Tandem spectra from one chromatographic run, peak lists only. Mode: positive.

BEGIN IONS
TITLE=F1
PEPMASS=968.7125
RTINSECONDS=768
135.000 29
158.967 29
200.954 36
226.953 100
228.954 29
264.265 62
336.939 29
362.928 48
363.933 29
402.926 29
422.895 30
430.916 32
469.930 29
490.912 28
626.851 35
630.616 41
723.807 30
968.704 34
END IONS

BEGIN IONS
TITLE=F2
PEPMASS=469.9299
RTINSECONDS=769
129.992 100
158.966 35
161.023 20
163.042 15
175.033 22
197.975 68
198.982 33
200.959 58
209.090 23
226.954 45
280.917 25
283.116 16
373.187 23
380.873 20
381.199 20
390.122 18
467.303 28
468.238 25
END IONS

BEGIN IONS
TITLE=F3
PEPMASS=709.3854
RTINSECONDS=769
175.033 16
210.090 18
226.953 100
243.938 15
270.981 26
322.903 17
345.157 18
364.925 18
367.198 14
378.910 17
379.926 17
420.887 15
430.906 39
436.895 18
487.215 15
607.382 15
639.365 15
645.499 16
END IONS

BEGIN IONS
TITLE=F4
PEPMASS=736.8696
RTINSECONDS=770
200.952 24
226.954 100
270.979 25
327.036 25
362.933 39
379.917 26
404.918 25
430.910 63
437.194 26
459.907 30
498.898 51
499.957 25
533.126 25
566.910 26
567.905 26
602.878 34
663.912 26
733.545 25
END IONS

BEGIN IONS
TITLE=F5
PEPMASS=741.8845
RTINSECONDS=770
151.131 21
158.969 32
195.006 30
200.957 34
226.953 93
265.969 23
294.940 19
336.931 100
362.930 33
404.919 40
420.903 21
430.906 29
486.916 20
495.265 19
515.473 22
582.833 21
611.746 19
614.787 21
END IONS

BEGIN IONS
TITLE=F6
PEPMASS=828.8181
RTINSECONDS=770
158.966 28
226.954 100
230.036 15
266.968 16
282.952 13
283.984 14
315.016 17
335.337 14
362.932 31
378.930 14
391.913 15
404.926 15
420.889 32
437.893 14
472.904 22
488.870 15
570.003 14
769.488 19
END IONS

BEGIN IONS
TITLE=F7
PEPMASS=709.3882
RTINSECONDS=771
135.003 62
174.936 30
190.165 31
200.956 30
226.954 81
265.963 56
327.108 33
336.921 30
339.285 36
352.905 35
362.922 42
429.060 31
430.929 38
436.903 51
437.973 33
643.531 42
644.546 100
709.394 56
END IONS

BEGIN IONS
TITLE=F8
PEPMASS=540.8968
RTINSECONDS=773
129.991 21
132.964 12
135.003 11
150.129 11
158.967 16
197.977 10
200.956 100
226.267 11
226.956 19
252.912 10
254.289 14
264.104 10
265.967 20
267.101 10
280.930 12
310.943 11
336.917 12
424.270 12
END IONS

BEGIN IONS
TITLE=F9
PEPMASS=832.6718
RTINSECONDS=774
173.082 23
184.073 19
197.978 16
201.104 14
226.956 100
265.969 21
352.903 29
355.088 14
380.955 17
381.308 15
420.903 20
422.887 15
423.898 14
490.929 21
768.549 15
770.504 18
829.532 16
832.663 79
END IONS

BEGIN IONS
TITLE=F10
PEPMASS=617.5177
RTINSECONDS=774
108.079 26
158.963 30
176.072 22
200.950 19
216.925 19
226.953 19
228.966 22
256.269 21
265.961 22
298.926 22
310.929 19
335.257 34
366.900 22
463.238 19
471.101 21
557.838 23
614.579 21
617.519 100
END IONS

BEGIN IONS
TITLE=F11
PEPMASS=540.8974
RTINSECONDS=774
129.986 26
135.004 49
135.053 12
139.126 15
147.003 15
158.967 11
197.972 12
197.992 16
200.956 100
220.904 14
226.954 35
242.951 11
266.970 17
270.999 12
282.310 11
287.938 13
336.941 13
538.591 11
END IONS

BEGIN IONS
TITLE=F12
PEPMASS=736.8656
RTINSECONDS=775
150.129 36
158.968 72
199.102 38
226.955 100
242.928 38
256.983 44
282.146 44
294.945 87
310.918 39
322.131 39
362.928 49
430.915 60
472.899 44
499.922 38
531.881 37
638.880 36
669.544 49
734.615 41
END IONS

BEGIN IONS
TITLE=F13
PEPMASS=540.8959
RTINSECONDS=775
129.989 41
132.987 16
135.004 40
158.967 36
197.977 19
200.956 100
202.992 22
221.985 18
226.955 30
265.199 21
270.978 52
282.300 17
336.935 31
337.250 16
369.195 18
423.164 17
534.836 23
538.606 24
END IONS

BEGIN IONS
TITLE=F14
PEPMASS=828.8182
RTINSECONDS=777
226.954 100
265.961 41
266.968 38
362.922 50
404.918 48
488.872 48
488.900 50
490.868 59
552.853 55
556.862 45
558.874 41
566.898 49
582.875 42
583.409 37
609.891 41
676.871 45
702.876 37
753.539 39
END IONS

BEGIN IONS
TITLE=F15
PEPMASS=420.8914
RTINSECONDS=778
156.146 30
158.966 48
165.058 35
197.075 25
216.925 100
218.923 89
226.956 66
240.923 25
263.196 39
270.979 40
286.994 28
353.260 33
359.226 28
363.212 37
381.300 37
400.274 30
418.266 37
419.274 32
END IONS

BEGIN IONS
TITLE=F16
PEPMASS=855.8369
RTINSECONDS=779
136.110 42
226.954 100
265.963 39
310.917 60
362.928 58
379.917 30
420.901 31
421.896 37
430.917 40
431.913 32
446.896 32
447.903 92
448.950 35
465.219 31
499.908 33
696.291 31
754.501 38
760.817 35
END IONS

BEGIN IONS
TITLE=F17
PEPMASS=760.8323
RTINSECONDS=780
120.970 29
123.045 32
150.134 56
158.964 75
184.074 57
216.925 62
226.957 100
285.933 30
294.949 42
352.904 42
354.897 37
420.894 46
421.917 45
422.888 45
430.915 30
487.245 36
642.822 30
721.512 33
END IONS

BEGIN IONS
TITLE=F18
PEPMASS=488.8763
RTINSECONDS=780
140.960 27
150.139 26
158.965 100
167.872 27
200.957 28
218.918 24
224.143 24
226.225 22
226.958 28
230.927 31
231.067 30
246.131 23
267.997 24
298.922 28
353.276 26
365.130 25
434.913 28
487.320 27
END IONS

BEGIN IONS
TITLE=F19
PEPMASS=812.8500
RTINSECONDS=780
135.111 9
150.129 100
151.132 14
164.139 8
226.954 18
270.980 14
362.931 14
469.938 11
472.907 13
537.909 10
537.916 11
540.895 18
583.890 8
608.891 23
630.616 9
676.877 11
678.917 9
792.683 9
END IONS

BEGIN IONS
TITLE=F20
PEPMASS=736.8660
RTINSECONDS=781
158.961 21
202.988 17
226.954 100
227.955 20
265.967 17
270.984 20
294.942 21
361.277 19
362.928 52
362.992 19
394.895 29
395.878 19
420.883 17
430.920 49
463.902 20
670.585 20
709.858 17
734.356 17
END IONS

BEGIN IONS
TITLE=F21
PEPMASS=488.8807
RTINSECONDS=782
144.925 45
148.008 48
150.127 42
151.138 48
158.966 42
162.945 60
177.013 56
200.961 70
208.947 45
216.924 61
226.953 100
251.133 44
255.120 46
306.059 44
330.902 42
335.064 43
366.904 46
487.365 62
END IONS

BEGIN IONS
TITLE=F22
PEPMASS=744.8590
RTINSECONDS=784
135.005 20
188.979 25
226.953 100
230.931 20
265.967 43
336.928 51
362.929 20
381.289 22
404.921 36
406.937 22
430.914 21
434.900 20
472.905 55
474.935 23
540.904 44
545.024 19
605.568 20
634.914 22
END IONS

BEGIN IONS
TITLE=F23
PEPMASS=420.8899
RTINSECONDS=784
134.098 38
147.121 39
148.932 33
158.965 100
159.152 9
216.923 27
218.918 26
226.950 14
227.031 18
227.955 29
230.060 26
249.188 26
298.919 30
419.292 33
END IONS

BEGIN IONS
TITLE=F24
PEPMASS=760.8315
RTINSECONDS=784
158.967 27
164.019 18
200.960 19
218.924 26
226.954 100
227.960 15
253.245 16
284.924 17
286.950 24
352.904 33
353.925 20
362.930 35
420.881 24
430.911 23
434.892 16
472.914 15
488.866 18
498.910 16
END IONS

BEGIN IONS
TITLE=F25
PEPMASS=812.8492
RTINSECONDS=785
150.129 86
184.082 22
208.000 41
226.954 100
401.939 29
404.920 48
472.906 69
473.991 22
498.912 26
529.236 22
540.899 86
543.938 34
608.888 36
677.887 22
750.521 22
808.527 22
809.610 23
810.613 86
END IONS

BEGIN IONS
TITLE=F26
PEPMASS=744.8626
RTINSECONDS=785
90.978 9
135.003 15
164.011 17
184.075 20
195.007 19
196.014 11
200.956 46
226.954 48
265.961 13
270.977 21
336.929 100
362.932 11
404.919 36
430.908 9
472.906 13
605.565 16
606.562 13
680.797 9
END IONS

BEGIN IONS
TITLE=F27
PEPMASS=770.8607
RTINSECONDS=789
158.966 14
195.005 4
200.954 4
226.954 100
227.957 3
228.961 5
294.941 15
362.931 63
363.938 7
364.949 3
430.919 30
431.926 6
566.890 5
768.592 4
END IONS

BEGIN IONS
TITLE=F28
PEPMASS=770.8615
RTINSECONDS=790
158.965 21
184.076 12
200.955 3
226.954 100
294.943 24
336.923 3
362.932 60
363.943 5
364.927 4
430.919 36
498.909 7
512.954 4
566.903 5
708.509 4
709.516 3
711.518 3
768.577 5
END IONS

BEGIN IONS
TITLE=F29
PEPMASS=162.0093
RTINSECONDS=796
97.965 44
101.955 52
106.069 37
109.091 58
118.072 47
120.080 40
121.064 47
122.056 47
134.944 41
135.105 100
136.112 34
140.962 86
142.934 35
145.081 52
147.106 38
148.110 97
149.120 33
150.950 54
END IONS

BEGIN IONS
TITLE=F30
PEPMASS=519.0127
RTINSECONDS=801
250.938 39
386.476 49
404.878 46
424.477 58
424.825 37
429.154 41
432.848 38
442.411 39
442.490 61
451.501 100
451.994 39
453.188 43
456.842 40
473.926 40
477.707 37
489.480 46
498.493 57
499.010 53
END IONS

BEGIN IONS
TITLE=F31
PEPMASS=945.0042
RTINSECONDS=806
136.071 97
492.880 81
648.769 54
731.339 36
744.704 80
760.685 32
764.665 42
766.691 76
783.435 42
785.073 41
816.082 54
824.078 68
833.601 42
854.653 64
861.672 64
866.733 42
872.620 100
945.003 63
END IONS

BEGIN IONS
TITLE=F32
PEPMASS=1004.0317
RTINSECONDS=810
107.971 33
452.227 34
506.359 52
610.304 45
656.655 35
694.774 38
766.361 73
809.857 33
812.640 25
848.086 33
865.451 38
874.755 14
923.047 29
936.080 29
944.000 100
944.074 36
945.015 23
945.077 16
END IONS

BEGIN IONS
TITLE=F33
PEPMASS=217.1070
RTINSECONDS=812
100.990 34
131.002 38
134.942 37
146.998 36
147.931 41
157.929 40
160.929 41
170.964 44
174.060 37
174.079 33
187.954 36
189.165 40
191.939 44
192.989 38
199.999 100
201.949 48
202.945 38
212.943 43
END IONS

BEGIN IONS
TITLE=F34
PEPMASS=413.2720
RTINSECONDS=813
115.040 53
256.887 49
309.866 67
310.914 100
314.857 61
316.856 95
328.925 51
332.871 64
334.862 70
336.861 75
350.880 87
352.870 87
363.284 53
368.886 67
370.885 68
371.895 56
372.879 50
386.902 92
END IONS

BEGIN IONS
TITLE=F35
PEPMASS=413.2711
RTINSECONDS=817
164.918 25
189.017 40
256.884 32
260.912 26
264.851 26
274.833 30
279.837 25
320.891 26
322.335 28
330.374 32
350.874 37
351.859 25
352.873 47
355.875 27
368.883 49
370.887 100
378.856 25
392.342 25
END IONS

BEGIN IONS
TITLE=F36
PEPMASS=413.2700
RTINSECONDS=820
274.896 23
292.904 26
296.868 22
303.839 22
311.817 23
329.835 21
329.878 20
332.874 27
334.863 42
335.902 21
346.864 21
350.881 28
351.879 20
352.873 55
353.872 37
368.891 37
370.887 100
388.900 35
END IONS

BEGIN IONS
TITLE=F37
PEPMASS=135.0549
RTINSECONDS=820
85.054 15
88.956 30
93.963 21
97.960 19
97.995 8
106.065 22
116.932 24
120.083 53
120.940 34
121.089 100
END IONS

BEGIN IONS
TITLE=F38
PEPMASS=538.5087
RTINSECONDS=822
135.000 16
346.864 16
433.005 21
442.483 32
451.495 52
452.007 19
460.799 16
462.865 16
474.836 18
479.095 18
480.485 64
489.488 33
498.499 100
499.001 31
507.508 42
514.831 19
516.526 18
532.859 18
END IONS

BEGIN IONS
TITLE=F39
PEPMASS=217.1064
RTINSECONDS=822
87.938 51
101.957 53
108.023 52
134.941 50
139.061 65
140.921 52
152.952 47
153.006 48
162.983 47
164.933 51
171.971 49
173.926 53
179.001 52
181.988 53
195.939 59
198.009 48
199.997 100
200.987 51
END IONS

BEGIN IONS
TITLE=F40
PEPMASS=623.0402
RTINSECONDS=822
188.074 19
289.958 15
400.792 18
413.991 14
424.320 16
424.902 17
445.044 20
452.815 16
457.324 20
468.788 18
471.179 15
473.306 16
484.328 16
487.417 17
506.790 15
524.795 16
540.012 88
623.042 100
END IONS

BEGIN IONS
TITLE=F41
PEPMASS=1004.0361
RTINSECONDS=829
179.847 6
485.336 22
701.726 10
706.690 14
763.069 7
777.613 10
778.740 13
828.603 20
847.564 10
863.812 14
908.640 8
910.134 19
920.877 14
922.055 16
943.996 100
944.116 12
944.999 14
952.906 17
END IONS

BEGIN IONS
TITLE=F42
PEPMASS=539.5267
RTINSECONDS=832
395.487 18
424.988 9
435.839 10
437.873 10
442.489 49
443.002 16
450.502 10
451.499 22
467.410 9
471.802 9
480.489 30
489.491 12
497.291 10
498.498 100
499.002 22
499.521 9
507.503 71
508.015 21
END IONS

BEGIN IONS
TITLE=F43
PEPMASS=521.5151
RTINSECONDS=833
323.179 31
379.313 29
379.813 31
420.503 42
433.500 30
442.493 41
451.496 100
452.012 37
452.494 29
457.797 39
460.483 34
475.830 29
480.483 60
489.990 32
498.499 65
503.363 33
507.501 52
508.003 31
END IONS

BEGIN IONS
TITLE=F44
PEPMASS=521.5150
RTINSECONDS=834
150.974 21
381.860 26
395.483 32
420.801 22
424.470 23
424.493 27
438.844 22
442.493 42
443.387 25
451.501 100
451.905 26
460.714 23
480.487 72
481.032 21
486.468 23
498.510 37
498.981 24
507.502 21
END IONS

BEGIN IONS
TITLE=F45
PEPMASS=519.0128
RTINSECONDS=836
206.997 30
412.340 31
424.488 47
425.834 33
433.491 39
442.486 72
442.964 34
451.494 45
452.011 30
468.824 37
474.823 36
480.984 53
489.819 34
497.495 30
498.497 100
498.574 31
507.511 38
508.000 39
END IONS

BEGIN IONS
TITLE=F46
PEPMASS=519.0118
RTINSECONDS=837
249.103 26
279.225 25
327.223 30
404.484 28
414.805 30
434.850 26
439.841 27
442.491 29
451.500 49
452.714 26
472.817 26
480.482 32
483.322 26
489.505 27
495.845 28
498.494 100
508.017 27
508.524 28
END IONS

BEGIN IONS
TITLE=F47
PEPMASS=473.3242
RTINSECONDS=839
200.066 55
267.131 43
307.873 42
313.203 43
318.193 39
335.870 41
336.180 38
341.801 40
352.880 47
359.248 38
361.916 40
389.352 43
407.915 39
413.257 46
420.344 52
429.839 38
432.852 45
473.328 100
END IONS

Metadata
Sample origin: Homo sapiens
MS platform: maXis
Method: Bruker maXis qTOF, positive mode, LC-MS/MS
Material: sputum
Extract: ethyl acetate then methanol
Clinical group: cystic fibrosis
Title: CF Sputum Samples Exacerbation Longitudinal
